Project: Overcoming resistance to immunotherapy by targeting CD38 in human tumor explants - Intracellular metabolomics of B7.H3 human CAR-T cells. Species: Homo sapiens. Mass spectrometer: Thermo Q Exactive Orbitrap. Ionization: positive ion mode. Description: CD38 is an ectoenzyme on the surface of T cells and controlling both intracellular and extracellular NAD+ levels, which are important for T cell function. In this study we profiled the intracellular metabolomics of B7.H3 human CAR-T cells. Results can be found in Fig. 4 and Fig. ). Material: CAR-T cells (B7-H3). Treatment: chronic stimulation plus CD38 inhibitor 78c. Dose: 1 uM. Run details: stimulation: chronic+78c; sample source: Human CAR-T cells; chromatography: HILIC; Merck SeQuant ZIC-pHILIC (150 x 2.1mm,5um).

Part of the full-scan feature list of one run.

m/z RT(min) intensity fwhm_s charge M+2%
166.016 10.33 4.2e5 8 - -
276.119 10.33 3.1e5 30 - -
652.053 10.33 2.9e5 10 - -
320.061 10.33 2.6e5 24 - -
166.080 10.35 1.5e6 14 1 -
166.082 10.35 9.1e5 12 - -
205.082 10.35 7.4e5 12 - -
166.127 10.35 6.5e5 14 - -
160.108 10.37 1.1e6 43 - -
138.055 10.37 4.8e5 19 - -
615.155 10.37 3.2e5 10 - -
324.059 10.37 3.1e5 15 - -
198.040 10.37 2.8e5 10 - -
122.081 10.37 2.5e5 48 - -
206.114 10.39 6.0e5 21 - -
212.056 10.39 5.1e5 16 - -
166.085 10.39 3.0e5 10 - -
143.082 10.40 2.6e5 44 - -
303.082 10.42 2.2e6 15 1 -
320.109 10.42 1.3e6 15 - -
386.120 10.42 5.2e5 13 - -
245.077 10.42 3.4e5 39 - -
451.008 10.42 3.3e5 23 - -
259.056 10.42 3.1e5 9 - -
182.045 10.42 2.8e5 23 - -
244.093 10.44 9.3e5 17 - -
258.061 10.44 8.8e5 15 - -
174.998 10.44 6.0e5 25 - -
156.987 10.44 3.1e5 29 - -
144.987 10.44 2.6e5 24 - -
236.998 10.46 3.7e5 28 - -
191.067 10.48 1.2e6 16 - -
262.103 10.48 7.7e5 27 - -
257.077 10.48 5.2e5 13 - -
289.067 10.48 2.5e5 8 - -
351.044 10.50 1.1e6 9 1 -
329.062 10.50 1.0e6 10 1 -
255.009 10.50 9.8e5 24 - -
285.072 10.50 9.2e5 10 1 -
360.102 10.50 2.9e5 29 - -
242.066 10.50 2.7e5 15 - -
276.072 10.50 2.5e5 20 - -
213.048 10.50 2.4e5 14 - -
228.098 10.52 1.0e6 28 - -
309.095 10.52 4.8e5 45 - -
174.040 10.52 4.4e5 16 - -
446.095 10.52 3.1e5 9 - -
210.061 10.54 2.4e6 13 1 -
192.051 10.54 1.7e6 14 1 -
233.027 10.54 9.3e5 12 - -
292.114 10.54 4.9e5 19 - -
428.084 10.54 4.8e5 7 - -
173.056 10.54 3.9e5 17 - -
235.093 10.54 3.4e5 13 - -
332.045 10.54 3.3e5 17 - -
264.072 10.54 2.9e5 14 - -
235.057 10.54 2.4e5 21 - -
338.120 10.56 2.3e6 19 - -
172.108 10.56 9.7e5 27 - -
278.087 10.56 5.8e5 17 - -
218.066 10.56 2.9e5 20 - -
263.013 10.56 2.8e5 12 - -
189.124 10.56 2.4e5 136 - -
248.042 10.58 9.6e5 10 - -
164.056 10.58 4.6e5 13 - -
216.098 10.58 3.7e5 22 - -
287.001 10.58 3.4e5 12 - -
166.098 10.58 3.4e5 223 - -
250.045 10.58 3.1e5 9 - -
226.180 10.58 2.8e5 414 - -
266.087 10.58 2.6e5 37 - -
271.027 10.60 1.7e6 12 - -
251.041 10.60 1.7e6 12 - -
291.082 10.60 6.7e5 13 - -
236.077 10.60 5.4e5 22 - -
337.088 10.60 5.0e5 56 - -
296.098 10.60 4.8e5 23 - -
231.011 10.60 3.2e5 10 - -
187.072 10.60 2.5e5 13 - -
142.027 10.64 1.6e6 13 - -
127.050 10.64 5.7e5 26 - -
244.045 10.64 3.3e5 15 - -
171.040 10.64 3.1e5 12 - -
164.009 10.66 4.2e5 14 - -
201.051 10.67 5.6e5 10 - -
268.103 10.67 3.2e5 20 - -
338.077 10.69 4.7e5 10 - -
221.077 10.69 3.3e5 13 - -
294.130 10.71 2.6e5 19 - -
361.086 10.71 2.5e5 22 - -
207.061 10.73 2.3e6 14 1 -
301.053 10.75 2.5e5 33 - -
143.045 10.77 2.3e6 12 1 -
247.140 10.77 1.7e6 12 1 -
146.045 10.77 6.0e5 11 - -
145.061 10.77 5.2e5 12 - -
230.134 10.77 2.9e5 13 - -
161.056 10.77 2.5e5 13 - -
335.074 10.83 7.9e5 11 1 -
230.027 10.83 3.4e5 12 - -
273.072 10.85 5.2e5 16 - -
261.121 10.87 4.1e5 34 - -
339.104 10.89 1.9e6 28 - -
203.053 10.89 1.0e6 10 - -
236.124 10.89 7.6e5 15 - -
364.099 10.89 5.1e5 16 - -
184.049 10.89 3.3e5 10 - -
244.079 10.89 3.2e5 12 - -
369.054 10.91 1.9e6 13 1 -
289.067 10.91 3.8e5 12 - -
830.592 10.91 3.3e5 30 - -
711.864 10.91 3.0e5 14 - -
905.917 10.91 2.7e5 9 - -
385.028 10.91 2.7e5 12 - -
448.121 10.91 2.7e5 29 - -
823.430 10.91 2.4e5 28 - -
710.036 10.93 6.9e5 9 1 -
766.931 10.93 5.7e5 5 - -
319.077 10.93 4.5e5 12 - -
430.110 10.93 4.1e5 15 - -
571.000 10.95 2.1e6 15 1 15
706.227 10.95 9.9e5 28 - -
529.988 10.95 9.5e5 13 - -
706.370 10.95 7.0e5 26 - -
617.698 10.95 5.7e5 20 - -
766.778 10.95 5.6e5 10 - -
567.970 10.95 4.7e5 14 - -
551.955 10.95 4.1e5 15 - -
767.008 10.95 3.6e5 6 - -
324.059 10.95 3.3e5 13 - -
601.953 10.95 2.9e5 15 - -
627.950 10.95 2.6e5 13 - -
205.155 10.95 2.5e5 16 - -
447.068 10.97 6.9e5 12 1 -
560.926 10.97 4.0e5 14 - -
705.797 10.97 3.2e5 14 - -
766.547 10.97 3.1e5 15 - -
823.596 10.97 2.9e5 16 3 -
589.953 10.97 2.5e5 16 - -
705.940 11.01 9.0e5 17 - -
766.701 11.01 6.7e5 11 - -
706.656 11.01 3.4e5 15 - -
380.112 11.01 3.3e5 11 - -
830.759 11.01 3.0e5 23 - -
712.295 11.01 3.0e5 29 - -
348.070 11.02 1.7e6 24 1 -
318.093 11.02 1.2e6 15 1 -
128.954 11.02 3.1e5 23 - -
767.085 11.02 2.8e5 9 - -
346.088 11.02 2.7e5 23 - -
246.109 11.02 2.5e5 47 - -
706.084 11.04 1.1e6 29 - -
712.152 11.04 6.3e5 5 - -
706.513 11.04 5.6e5 28 - -
823.764 11.04 3.4e5 16 - -
441.146 11.04 2.8e5 8 - -
617.824 11.06 1.3e6 28 2 -
712.009 11.06 5.6e5 13 - -
247.093 11.06 5.1e5 178 - -
618.450 11.06 4.2e5 30 - -
276.196 11.06 2.7e5 443 - -
340.088 11.08 2.3e6 22 1 -
618.074 11.08 1.5e6 30 - -
618.200 11.08 1.2e6 29 - -
288.083 11.08 7.5e5 16 1 -
711.937 11.08 4.8e5 15 - -
408.107 11.08 3.2e5 12 - -
202.119 11.08 3.1e5 26 - -
261.072 11.10 1.9e6 13 1 -
229.046 11.12 4.4e5 9 - -
282.082 11.12 3.5e5 13 - -
264.072 11.12 2.7e5 20 - -
274.056 11.16 1.9e6 10 1 -
231.061 11.16 1.3e6 10 1 -
314.108 11.16 1.0e6 13 1 -
240.142 11.16 3.6e5 134 - -
228.050 11.16 3.4e5 14 - -
830.844 11.16 2.4e5 16 - -
426.992 11.16 2.4e5 13 - -
617.949 11.18 1.7e6 30 - -
405.010 11.18 1.5e6 13 1 -
584.090 11.18 9.0e5 13 1 -
422.037 11.18 8.4e5 13 - -
766.855 11.18 4.7e5 10 - -
830.425 11.18 4.1e5 8 - -
185.112 11.18 4.0e5 63 - -
589.045 11.18 3.9e5 12 1 -
200.056 11.18 3.8e5 12 - -
278.087 11.18 3.5e5 16 - -
268.967 11.18 3.2e5 27 - -
294.082 11.18 3.0e5 15 - -
363.056 11.18 2.8e5 14 - -
766.623 11.20 4.6e5 10 - -
321.093 11.20 4.5e5 17 - -
830.509 11.20 3.6e5 22 - -
484.129 11.20 3.5e5 14 - -
322.077 11.20 2.6e5 21 - -
711.793 11.20 2.4e5 34 - -
210.061 11.22 2.4e6 9 1 -
365.083 11.22 1.9e6 15 1 -
206.114 11.22 1.8e6 30 1 -
481.124 11.22 1.5e6 14 1 -
231.011 11.22 9.9e5 15 - -
291.082 11.22 8.1e5 13 1 -
212.091 11.22 4.7e5 17 - -
830.676 11.22 4.5e5 8 - -
112.087 11.22 3.9e5 37 - -
482.108 11.22 3.7e5 10 - -
469.001 11.22 3.1e5 13 - -
252.993 11.24 2.2e6 27 - -
181.009 11.24 1.3e6 40 - -
366.097 11.24 1.2e6 10 1 -
369.101 11.24 8.0e5 10 - -
482.998 11.24 7.0e5 16 1 -
362.070 11.24 6.4e5 14 - -
330.030 11.24 2.8e5 22 - -
291.130 11.28 6.6e5 10 - -
175.144 11.28 3.9e5 13 - -
317.062 11.28 3.8e5 12 - -
292.114 11.30 5.9e5 22 - -
356.967 11.30 3.6e5 43 - -
387.065 11.30 3.4e5 14 - -
364.066 11.30 3.4e5 12 - -
335.072 11.32 6.0e5 13 - -
744.084 11.32 2.7e5 13 - -
233.125 11.34 3.0e5 13 - -
203.151 11.35 2.1e6 17 1 -
258.061 11.37 9.4e5 13 1 -
123.055 11.43 1.1e6 33 - -
438.118 11.43 3.8e5 13 - -
434.107 11.45 9.3e5 12 1 11
427.096 11.45 3.4e5 11 - -
828.425 11.47 1.8e6 36 - -
247.056 11.47 8.9e5 11 1 -
431.103 11.47 8.8e5 11 1 9
710.651 11.47 6.0e5 28 - -
274.975 11.47 3.1e5 33 - -
276.119 11.47 3.1e5 16 - -
404.026 11.47 3.0e5 12 - -
269.038 11.49 2.9e5 11 - -
277.103 11.51 7.5e5 11 1 -
365.070 11.51 2.5e5 13 - -
242.642 11.53 1.8e6 14 2 -
827.757 11.53 7.3e5 30 - -
273.072 11.53 4.9e5 12 - -
993.507 11.53 3.4e5 27 - -
621.445 11.55 2.4e6 40 - -
710.365 11.55 2.4e6 40 - -
828.091 11.55 2.2e6 40 1 -
621.194 11.55 2.0e6 37 2 -
621.570 11.55 1.8e6 36 - -
827.923 11.55 1.7e6 44 3 -
710.508 11.55 1.3e6 33 - -
408.107 11.55 6.5e5 15 1 -
411.111 11.55 5.8e5 14 1 -
831.754 11.55 3.0e5 19 - -
710.794 11.57 3.5e5 36 - -
291.082 11.57 3.3e5 13 - -
394.092 11.59 3.1e5 13 - -
229.046 11.61 6.2e5 21 - -
313.064 11.61 4.5e5 12 - -
621.069 11.63 7.2e5 36 - -
290.146 11.63 4.2e5 12 - -
251.028 11.63 3.8e5 18 - -
993.307 11.63 2.4e5 26 - -
145.061 11.65 2.3e6 20 1 -
709.649 11.65 1.5e6 42 - -
828.759 11.65 6.0e5 33 - -
346.088 11.69 4.0e5 16 - -
621.821 11.71 6.3e5 37 - -
621.946 11.73 4.4e5 30 - -
993.708 11.73 2.8e5 32 - -
311.113 11.74 4.6e5 15 - -
293.102 11.76 2.0e6 15 1 -
146.165 11.76 4.4e5 33 - -
828.926 11.76 2.7e5 33 - -
128.954 11.78 4.9e5 28 - -
386.081 11.82 7.0e5 11 1 -
309.166 11.82 4.6e5 18 1 -
623.319 11.82 2.8e5 18 2 -
622.071 11.84 2.5e5 7 - -
174.998 11.86 2.4e5 11 - -
238.038 11.88 2.8e5 8 - -
369.054 11.90 1.5e6 9 - -
712.220 11.90 4.8e5 32 - -
365.102 11.90 3.7e5 13 - -
277.103 11.90 3.0e5 13 - -
193.134 11.90 2.4e5 431 - -
613.160 11.92 1.3e6 11 1 11
712.077 11.92 6.2e5 8 - -
265.103 11.92 4.6e5 88 - -
257.077 11.92 4.4e5 11 - -
267.119 11.92 4.3e5 18 - -
308.585 11.92 4.3e5 9 - -
712.507 11.92 4.3e5 19 - -
195.077 11.92 4.1e5 13 - -
641.150 11.92 3.6e5 12 - -
329.059 11.92 3.3e5 12 - -
207.098 11.92 2.9e5 21 - -
220.093 11.92 2.6e5 12 - -
213.088 11.92 2.4e5 15 - -
616.163 11.94 7.3e5 11 1 26
712.363 11.94 5.3e5 12 - -
172.024 11.94 5.0e5 12 - -
289.067 11.94 3.3e5 9 - -
310.087 11.96 1.9e6 12 2 -
123.040 11.98 1.7e6 19 1 13
212.091 11.98 3.4e5 42 - -
247.056 11.98 3.0e5 14 - -
265.067 11.98 2.8e5 11 - -
547.973 11.98 2.8e5 18 1 -
506.945 11.98 2.8e5 19 1 22
502.003 12.00 8.8e5 15 1 -
164.067 12.00 8.6e5 15 - -
195.025 12.00 7.4e5 11 - -
217.046 12.00 3.1e5 11 - -
484.977 12.02 1.1e6 13 1 -
319.077 12.02 6.0e5 12 1 -
188.116 12.02 4.4e5 12 - -
375.224 12.02 3.5e5 12 - -
506.960 12.02 3.1e5 12 - -
164.103 12.08 8.6e5 20 1 -
263.087 12.08 4.6e5 14 - -
134.967 12.08 3.7e5 19 - -
249.072 12.08 3.3e5 11 - -
444.032 12.10 8.9e5 14 1 -
156.949 12.10 4.6e5 21 - -
245.077 12.10 2.4e5 13 - -
189.160 12.19 1.6e6 15 1 -
317.048 12.19 7.4e5 12 1 -
201.040 12.19 6.4e5 16 - -
142.939 12.19 4.1e5 8 - -
164.921 12.19 3.8e5 11 - -
284.197 12.19 3.8e5 190 - -
308.109 12.19 3.2e5 11 - -
215.016 12.29 1.1e6 11 1 -
236.998 12.29 2.4e5 13 - -
235.093 12.31 2.2e6 19 1 -
483.993 12.31 8.0e5 14 1 -
261.121 12.31 4.5e5 110 - -
505.960 12.31 2.8e5 13 - -
369.250 12.31 2.5e5 20 - -
230.114 12.49 2.0e6 22 1 -
389.033 12.49 5.9e5 13 1 -
357.250 12.49 3.0e5 22 1 -
115.087 12.51 8.7e5 15 - -
384.078 12.51 3.0e5 13 - -
319.077 12.59 4.8e5 14 1 -
208.046 12.63 2.7e5 15 - -
144.102 12.75 1.9e6 19 1 -
744.681 12.75 4.1e5 14 - -
744.772 12.83 3.7e5 34 - -
255.098 12.85 3.8e5 37 - -
309.079 12.94 1.4e6 13 1 5
744.864 12.94 3.0e5 44 - -
306.076 12.94 2.4e5 14 - -
563.978 12.98 2.5e5 17 1 -
523.999 13.00 8.3e5 19 1 -
744.590 13.06 2.8e5 25 - -
184.944 13.12 2.9e5 23 - -
152.047 13.14 7.7e5 519 - -
90.055 13.14 7.2e5 34 - -
89.071 13.14 6.9e5 120 - -
168.138 13.14 6.3e5 464 - -
203.103 13.14 5.2e5 39 - -
88.087 13.14 5.0e5 38 - -
187.144 13.14 3.5e5 253 - -
154.045 13.14 2.7e5 466 - -
162.962 13.16 2.8e5 24 - -
102.068 13.28 2.8e5 32 - -
177.079 13.30 2.7e5 22 - -
84.045 13.34 4.4e5 33 - -
388.175 13.36 2.7e5 25 1 -
159.077 13.36 2.5e5 30 - -
714.894 13.38 9.1e5 27 - -
147.077 13.38 7.3e5 20 - -
715.061 13.38 2.9e5 21 - -
178.085 13.38 2.7e5 21 - -
136.062 13.40 4.7e5 13 - -
779.245 13.42 2.6e5 9 - -
779.428 13.46 4.5e5 39 - -
714.727 13.48 1.1e6 40 - -
779.610 13.48 7.2e5 18 - -
714.643 13.50 1.2e6 30 - -
714.477 13.50 7.1e5 22 3 -
779.519 13.50 5.0e5 31 - -
714.560 13.52 9.3e5 40 - -
779.702 13.52 5.2e5 19 - -
714.978 13.52 4.8e5 28 - -
714.393 13.52 3.2e5 14 - -
710.365 13.52 2.8e5 15 - -
715.144 13.52 2.4e5 15 - -
199.091 13.54 4.7e5 17 - -
779.336 13.54 4.1e5 11 - -
154.130 13.54 3.2e5 18 - -
154.124 13.60 1.4e6 19 - -
136.100 13.60 6.9e5 19 - -
90.095 13.60 6.6e5 19 - -
779.792 13.60 5.0e5 13 - -
248.124 13.60 4.8e5 39 - -
